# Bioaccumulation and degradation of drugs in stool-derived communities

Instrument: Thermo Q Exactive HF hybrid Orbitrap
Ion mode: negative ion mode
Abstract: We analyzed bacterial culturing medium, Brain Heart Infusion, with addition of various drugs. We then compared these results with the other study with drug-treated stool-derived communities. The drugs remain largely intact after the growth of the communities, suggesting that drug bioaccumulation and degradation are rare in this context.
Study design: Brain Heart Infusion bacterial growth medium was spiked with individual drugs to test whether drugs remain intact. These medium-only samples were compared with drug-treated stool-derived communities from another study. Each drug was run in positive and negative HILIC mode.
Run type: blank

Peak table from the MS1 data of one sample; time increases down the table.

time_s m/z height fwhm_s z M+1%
212 170.8327 4.3e4 20 - -
212 341.8361 3.9e4 10 - -
212 159.8933 3.8e4 21 - -
212 339.0089 2.8e4 19 - -
212 199.8503 2.5e4 8 - -
212 378.8105 2.7e4 5 - -
212 209.9186 2.6e4 13 - -
213 190.9776 5.7e4 9 - -
213 199.1336 2.4e4 10 - -
213 171.9312 2.2e4 8 - -
213 264.8820 1.3e5 46 - -
213 190.8880 4.7e4 25 - -
213 454.8290 3.0e4 18 - -
213 267.8745 7.4e4 22 - -
213 112.9892 6.8e4 7 - -
213 188.9124 4.6e4 29 - -
213 190.8818 4.3e4 5 - -
214 90.9873 8.0e4 5 - -
214 68.9847 3.7e4 6 - -
214 213.8844 3.1e4 25 - -
214 90.9995 3.1e4 7 - -
214 417.8547 3.1e4 14 - -
214 61.9788 2.9e4 10 - -
214 241.9134 2.7e4 2 - -
214 198.8943 2.7e4 2 - -
214 259.8902 2.5e4 12 - -
214 183.1022 2.4e4 19 - -
214 187.9284 2.2e4 14 - -
214 198.9662 2.3e4 6 - -
214 115.0393 2.1e5 72 - -
214 375.8440 2.6e4 26 - -
214 194.9462 2.1e4 11 - -
215 378.8464 3.0e4 7 - -
215 425.8136 2.5e4 11 - -
215 257.0054 2.7e4 16 - -
215 462.8053 2.2e4 12 - -
215 390.8379 2.2e4 9 - -
215 351.0089 2.1e4 3 - -
215 193.0170 3.9e4 28 - -
216 184.8894 2.9e4 14 - -
216 328.8277 2.2e4 6 - -
216 349.0130 2.0e4 8 - -
216 319.8568 2.3e4 4 - -
217 140.9854 7.9e4 7 - -
217 146.9700 3.2e4 4 - -
217 216.9282 2.3e4 6 - -
217 91.0071 2.3e4 3 - -
217 287.0326 2.2e4 5 - -
217 581.5267 3.7e4 5 - -
217 598.5173 2.8e4 6 - -
217 315.0274 2.1e4 4 - -
218 161.8935 2.5e4 6 - -
218 226.0543 2.1e4 4 - -
218 109.0400 3.4e4 14 - -
218 200.9977 2.1e4 3 - -
218 140.9853 7.6e4 2 - -
219 190.9740 4.5e4 3 - -
219 310.9312 2.1e4 11 - -
219 385.8732 2.0e4 7 - -
219 261.0051 2.1e4 3 - -
219 147.0292 2.2e4 11 - -
219 145.9229 2.1e4 4 - -
220 191.8546 7.9e4 18 - -
220 111.0080 3.8e4 10 - -
220 626.5485 3.0e4 9 - -
220 290.9451 2.9e4 15 - -
220 146.9054 2.8e4 9 - -
220 276.9291 2.3e4 17 - -
220 326.9036 2.3e5 24 - -
220 140.9853 9.8e4 2 - -
220 609.5580 3.2e4 10 - -
220 136.8934 2.2e4 3 - -
220 226.9784 1.5e5 24 - -
220 312.9267 3.4e4 24 - -
220 172.0974 2.0e4 5 - -
221 222.9998 2.2e4 4 - -
221 149.0024 2.0e4 3 - -
221 394.8909 6.6e4 19 - -
221 96.0083 2.1e4 4 - -
221 277.0117 2.7e4 32 - -
221 146.9704 2.4e4 6 - -
221 400.8568 2.4e4 8 - -
221 212.8843 2.2e4 2 - -
222 292.9425 2.4e4 14 - -
222 476.8110 2.1e4 4 - -
222 322.8405 2.1e4 7 - -
222 411.8813 2.1e4 10 - -
222 363.0282 2.1e4 7 - -
222 164.9565 1.6e5 21 - -
222 140.9853 9.9e4 1 - -
222 78.9581 6.7e4 12 - -
222 156.9247 2.2e4 2 - -
222 147.0112 1.2e5 30 - -
222 88.9872 4.7e4 19 - -
223 112.9893 7.1e4 2 - -
223 194.9883 4.5e4 16 - -
223 301.0118 2.4e4 23 - -
223 146.9320 2.4e4 8 - -
223 208.9733 2.1e4 1 - -
223 248.9605 2.2e5 20 - -
223 241.0104 5.1e4 11 - -
223 293.1762 2.2e4 6 - -
224 198.9662 2.0e4 4 - -
224 232.8788 2.0e4 3 - -
224 311.1689 3.1e4 8 - -
224 223.0198 3.9e4 11 - -
224 369.0359 2.9e4 4 - -
224 222.9998 2.6e4 4 - -
224 308.9985 2.1e4 7 - -
225 135.9703 7.4e4 13 - -
225 149.0069 7.3e4 23 - -
225 199.8505 2.0e4 5 - -
225 92.9271 3.5e4 6 - -
225 188.8873 3.1e4 6 - -
225 135.0099 2.3e4 6 - -
226 128.9961 4.6e4 15 - -
226 104.9531 3.6e4 14 - -
226 146.9710 2.7e4 5 - -
226 178.8836 2.5e4 16 - -
226 114.9333 7.4e4 24 - -
226 92.9949 4.3e4 6 - -
226 192.0227 4.0e4 9 - -
226 226.9947 3.3e4 13 - -
226 277.1844 3.3e4 11 - -
226 235.9085 3.0e4 7 - -
226 224.9989 2.9e4 9 - -
226 235.0035 2.9e4 2 - -
226 99.9249 1.1e5 20 - -
226 103.9757 7.7e4 18 - -
226 176.9975 5.7e4 15 - -
226 230.8820 4.4e4 7 - -
226 159.0069 3.5e4 13 - -
226 205.0291 2.3e4 4 - -
226 307.0199 2.1e4 3 - -
226 142.9954 2.0e4 3 - -
227 140.9854 1.3e5 5 - -
227 127.0005 4.3e4 11 - -
227 90.9994 3.1e4 5 - -
227 229.9159 2.5e4 12 - -
227 170.9870 2.2e4 4 - -
227 144.9227 2.1e5 5 - -
227 299.9193 1.7e5 9 - -
227 117.9279 1.7e5 23 - -
227 102.9560 1.1e5 10 - -
227 240.8708 7.2e4 10 - -
227 273.0171 4.4e4 9 - -
227 209.0039 4.3e4 13 - -
